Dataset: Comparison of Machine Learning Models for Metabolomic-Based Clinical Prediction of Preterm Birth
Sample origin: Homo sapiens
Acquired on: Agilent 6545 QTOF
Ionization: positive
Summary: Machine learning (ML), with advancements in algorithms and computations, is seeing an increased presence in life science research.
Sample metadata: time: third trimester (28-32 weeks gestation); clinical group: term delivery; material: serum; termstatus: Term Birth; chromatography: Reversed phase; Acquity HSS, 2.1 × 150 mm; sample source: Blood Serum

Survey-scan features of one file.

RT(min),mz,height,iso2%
1.03,223.082,1.8e3,-
1.03,117.073,1.7e3,-
1.03,200.089,1.2e3,-
1.03,152.069,1.2e3,-
1.03,128.070,1.1e3,-
1.03,234.097,8.5e2,-
1.03,210.073,6.6e2,-
1.03,242.138,6.4e2,-
1.04,160.097,1.7e3,-
1.04,190.107,1.7e3,-
1.04,217.118,1.5e3,-
1.04,332.126,9.8e2,-
1.05,294.153,1.4e3,-
1.05,203.088,9.2e2,-
1.05,146.092,6.8e2,-
1.05,201.073,6.7e2,-
1.05,220.117,3.6e3,-
1.05,192.086,3.3e3,-
1.05,324.127,2.2e3,-
1.06,188.092,1.3e3,-
1.06,104.070,1.2e3,-
1.06,206.102,1.1e3,-
1.06,213.036,4.0e3,-
1.06,70.064,1.1e3,-
1.06,276.143,6.4e2,-
1.07,222.096,8.2e2,-
1.07,86.096,2.9e3,-
1.07,158.043,7.2e2,-
1.08,243.083,8.4e2,-
1.08,146.081,6.5e2,-
1.09,129.052,9.1e2,-
1.11,154.047,3.2e3,-
1.14,215.052,4.4e3,-
1.14,153.065,2.1e3,-
1.14,98.984,1.6e3,-
1.14,224.936,8.8e2,-
1.14,100.075,8.3e2,-
1.14,184.948,6.3e2,-
1.14,226.933,7.0e2,-
1.15,249.106,1.1e3,-
1.15,172.956,8.0e2,-
1.15,133.926,7.2e2,-
1.16,94.017,1.0e3,-
1.17,238.013,2.8e3,-
1.17,223.048,1.5e3,-
1.17,131.929,1.9e3,-
1.17,114.024,1.6e3,-
1.17,104.039,1.5e3,-
1.17,182.950,1.3e3,-
1.18,103.022,4.4e3,-
1.18,209.059,3.0e3,-
1.18,188.000,1.8e3,-
1.18,202.059,8.9e2,-
1.18,194.556,6.3e2,-
1.18,156.036,2.5e3,-
1.18,81.009,1.9e3,-
1.19,94.504,1.7e3,-
1.19,286.044,1.2e3,-
1.19,215.069,3.1e3,-
1.19,120.014,8.0e2,-
1.19,88.018,7.5e2,-
1.20,112.530,4.8e3,-
1.20,85.498,8.7e2,-
1.20,139.979,7.2e2,-
1.21,157.083,7.4e2,-
1.21,66.004,3.0e3,-
1.21,137.019,1.2e3,-
1.22,193.997,1.8e3,-
1.22,112.990,1.6e3,-
1.22,136.048,1.8e3,-
1.22,158.962,1.4e3,-
1.22,311.064,8.0e2,-
1.22,175.056,6.3e2,-
1.23,89.507,2.7e3,-
1.23,72.937,2.6e3,-
1.23,191.971,1.1e3,-
1.23,147.030,9.0e2,-
1.23,198.989,6.7e2,-
1.23,163.018,6.4e2,-
1.23,192.979,4.3e3,-
1.23,86.517,2.0e3,-
1.23,132.987,1.7e3,-
1.23,132.003,1.3e3,-
1.23,128.951,7.0e2,-
1.24,154.085,1.5e3,-
1.25,156.063,3.3e3,-
1.25,313.079,1.5e3,-
1.25,196.042,1.4e3,-
1.25,149.046,8.7e2,-
1.25,235.997,6.7e2,-
1.25,219.083,4.1e3,-
1.25,324.127,2.1e3,-
1.25,247.078,2.0e3,-
1.25,270.107,1.3e3,-
1.25,140.031,1.2e3,-
1.25,391.075,8.9e2,-
1.25,277.089,7.6e2,-
1.25,333.046,7.2e2,-
1.25,248.079,7.2e2,-
1.25,250.092,6.5e2,-
1.25,162.050,6.3e2,-
1.26,205.067,4.6e3,-
1.26,299.028,2.4e3,-
1.26,206.102,1.5e3,-
1.26,308.132,1.5e3,-
1.26,203.138,1.4e3,-
1.26,240.083,1.3e3,-
1.26,246.097,1.1e3,-
1.26,149.011,9.0e2,-
1.26,217.124,8.4e2,-
1.26,212.998,6.8e2,-
1.27,202.107,4.2e3,-
1.27,173.042,3.6e3,-
1.27,216.097,3.5e3,-
1.27,144.101,3.0e3,-
1.27,176.091,2.9e3,-
1.27,186.112,2.9e3,-
1.27,263.109,2.2e3,-
1.27,204.063,2.0e3,-
1.27,230.063,2.0e3,-
1.27,152.031,1.9e3,-
1.27,312.110,1.8e3,-
1.27,293.169,1.6e3,-
1.27,332.126,1.5e3,-
1.27,305.083,1.5e3,-
1.27,126.053,1.4e3,-
1.27,284.169,1.4e3,-
1.27,191.020,1.3e3,-
1.27,146.117,1.3e3,-
1.27,231.046,1.2e3,-
1.27,310.148,1.1e3,-
1.27,172.132,1.1e3,-
1.27,110.070,1.0e3,-
1.27,227.138,1.0e3,-
1.27,227.102,1.0e3,-
1.27,381.135,9.5e2,-
1.27,318.117,9.4e2,-
1.27,222.130,9.0e2,-
1.27,226.106,8.3e2,-
1.27,56.049,8.3e2,-
1.27,102.091,8.2e2,-
1.27,201.122,7.8e2,-
1.27,139.050,7.5e2,-
1.27,126.026,7.4e2,-
1.27,309.165,7.2e2,-
1.27,236.112,7.1e2,-
1.27,339.138,6.9e2,-
1.27,292.137,6.9e2,-
1.27,323.194,6.6e2,-
1.27,181.047,6.4e2,-
1.27,95.048,3.9e3,-
1.27,232.117,3.9e3,-
1.27,166.085,3.9e3,-
1.27,344.132,3.7e3,-
1.27,213.122,3.4e3,-
1.27,104.052,3.3e3,-
1.27,260.111,3.2e3,-
1.27,208.153,2.9e3,-
1.27,153.040,2.6e3,-
1.27,234.097,2.5e3,-
1.27,299.195,2.5e3,-
1.27,242.100,2.4e3,-
1.27,172.096,2.2e3,-
1.27,102.054,2.0e3,-
1.27,152.069,2.0e3,-
1.27,198.112,2.0e3,-
1.27,128.070,1.8e3,-
1.27,174.151,1.8e3,-
1.27,216.122,1.8e3,-
1.27,110.059,1.8e3,-
1.27,116.106,1.8e3,-
1.27,318.078,1.7e3,-
1.27,147.075,1.7e3,-
1.27,156.101,1.7e3,-
1.27,113.031,1.7e3,-
1.27,190.053,1.7e3,-
1.27,158.117,1.6e3,-
1.27,124.086,1.5e3,-
1.27,160.097,1.5e3,-
1.27,114.054,1.5e3,-
1.27,244.122,1.4e3,-
1.27,160.107,1.4e3,-
1.27,248.112,1.3e3,-
1.27,102.127,1.2e3,-
1.27,386.200,1.2e3,-
1.27,228.122,1.2e3,-
1.27,206.138,1.2e3,-
1.27,84.044,1.2e3,-
1.27,176.127,1.1e3,-
1.27,219.016,1.0e3,-
1.27,250.127,1.0e3,-
1.27,267.057,1.0e3,-
1.27,167.089,1.0e3,-
1.27,158.091,1.0e3,-
1.27,184.106,9.6e2,-
1.27,273.093,9.4e2,-
1.27,146.080,9.1e2,-
1.27,126.065,9.0e2,-
1.27,208.068,8.8e2,-
1.27,303.030,8.3e2,-
